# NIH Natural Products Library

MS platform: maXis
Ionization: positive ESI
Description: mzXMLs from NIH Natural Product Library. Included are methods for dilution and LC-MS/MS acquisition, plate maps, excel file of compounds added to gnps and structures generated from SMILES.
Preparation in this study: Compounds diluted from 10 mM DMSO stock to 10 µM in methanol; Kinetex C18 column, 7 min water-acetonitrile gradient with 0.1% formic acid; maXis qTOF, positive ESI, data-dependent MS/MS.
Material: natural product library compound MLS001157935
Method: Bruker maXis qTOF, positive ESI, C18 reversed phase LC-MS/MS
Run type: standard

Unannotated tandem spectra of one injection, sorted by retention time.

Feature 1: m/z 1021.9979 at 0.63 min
#m/z Abundance
101.001 16.43
102.006 21.25
102.999 22.22
108.127 25.61
166.924 24.16
281.019 19.32
329.870 30.44
355.858 21.74
393.150 22.22
574.526 21.25
656.678 21.74
701.899 17.87
732.654 25.12
742.567 20.78
764.635 20.29
781.663 17.87
807.939 17.87
810.549 17.87
864.595 18.84
943.681 23.19
943.989 100.00
946.005 17.87

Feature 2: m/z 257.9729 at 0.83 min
#m/z Abundance
97.968 34.33
101.005 100.00
114.984 30.59
138.029 38.06

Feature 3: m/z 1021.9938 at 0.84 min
#m/z Abundance
390.380 24.41
481.007 30.71
510.945 18.90
528.482 30.71
532.800 13.39
563.960 7.87
594.829 34.64
617.996 22.84
652.765 18.12
780.567 22.84
793.784 20.47
869.388 28.34
927.511 18.90
943.967 100.00
944.950 10.24
945.003 18.90
945.264 14.17
945.993 22.05
946.078 31.49
1001.958 14.97

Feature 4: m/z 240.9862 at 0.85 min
#m/z Abundance
114.965 35.52
135.108 22.42
143.071 35.52
151.949 34.57
162.972 100.00
165.917 29.91
180.980 42.07
212.107 45.80

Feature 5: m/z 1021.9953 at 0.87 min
#m/z Abundance
107.033 31.20
259.051 25.54
313.880 29.08
335.172 29.79
406.004 23.40
466.293 16.31
485.018 35.45
519.483 20.57
528.495 19.15
533.503 29.79
552.425 21.98
573.247 29.08
746.672 23.40
790.848 28.37
791.716 20.57
812.629 28.37
854.924 24.82
878.667 17.02
943.992 100.00
944.981 24.11
945.080 24.11
947.009 24.11

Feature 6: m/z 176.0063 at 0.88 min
#m/z Abundance
106.996 42.38
113.966 29.35
116.007 100.00
121.954 64.11
124.857 9.78
134.983 43.48
138.954 42.38
140.967 45.65
154.987 40.21
156.964 59.77

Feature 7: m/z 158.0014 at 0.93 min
#m/z Abundance
106.998 100.00
116.003 68.75
116.939 40.62
121.851 10.42

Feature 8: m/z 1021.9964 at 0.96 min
#m/z Abundance
332.220 23.23
438.805 18.07
480.484 30.32
515.766 29.69
525.918 25.81
528.496 29.03
565.724 25.17
595.956 17.42
622.825 27.73
645.716 30.32
709.793 20.00
725.710 12.90
729.699 15.48
746.717 20.00
775.643 19.36
780.957 23.23
789.976 16.77
921.967 11.61
929.762 11.61
943.996 100.00
944.824 18.71
944.987 43.24

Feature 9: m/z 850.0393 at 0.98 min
#m/z Abundance
258.961 28.69
376.873 35.64
439.973 18.26
670.931 18.26
675.996 26.10
699.375 24.35
805.841 15.65
807.998 100.00
808.601 12.18
809.008 23.47
809.093 13.05
809.150 16.52
810.379 13.92
810.628 12.18

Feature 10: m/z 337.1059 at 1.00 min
#m/z Abundance
101.947 100.00
134.960 39.21
138.936 42.16
179.967 36.28
197.973 38.23
256.274 35.30

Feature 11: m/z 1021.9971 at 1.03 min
#m/z Abundance
211.844 28.86
292.927 28.86
326.872 26.17
445.808 29.54
498.662 38.92
519.466 47.66
520.010 26.17
528.500 30.20
529.022 29.54
530.855 16.77
594.834 18.12
667.770 32.23
735.776 24.83
736.835 26.17
757.185 33.54
796.670 20.80
819.031 36.23
899.940 30.20
922.024 24.83
943.988 100.00
944.980 42.94
946.012 22.14

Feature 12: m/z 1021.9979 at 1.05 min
#m/z Abundance
101.007 26.27
528.473 22.63
617.704 21.17
626.880 26.27
644.806 18.98
657.054 18.98
666.603 19.70
715.692 27.73
735.971 16.78
744.945 36.50
787.992 22.63
790.010 19.70
943.913 18.98
943.978 100.00
944.066 21.17
944.994 16.78
945.027 38.70
946.010 17.52
971.903 17.52
985.052 17.52
993.171 24.08
1006.993 23.35
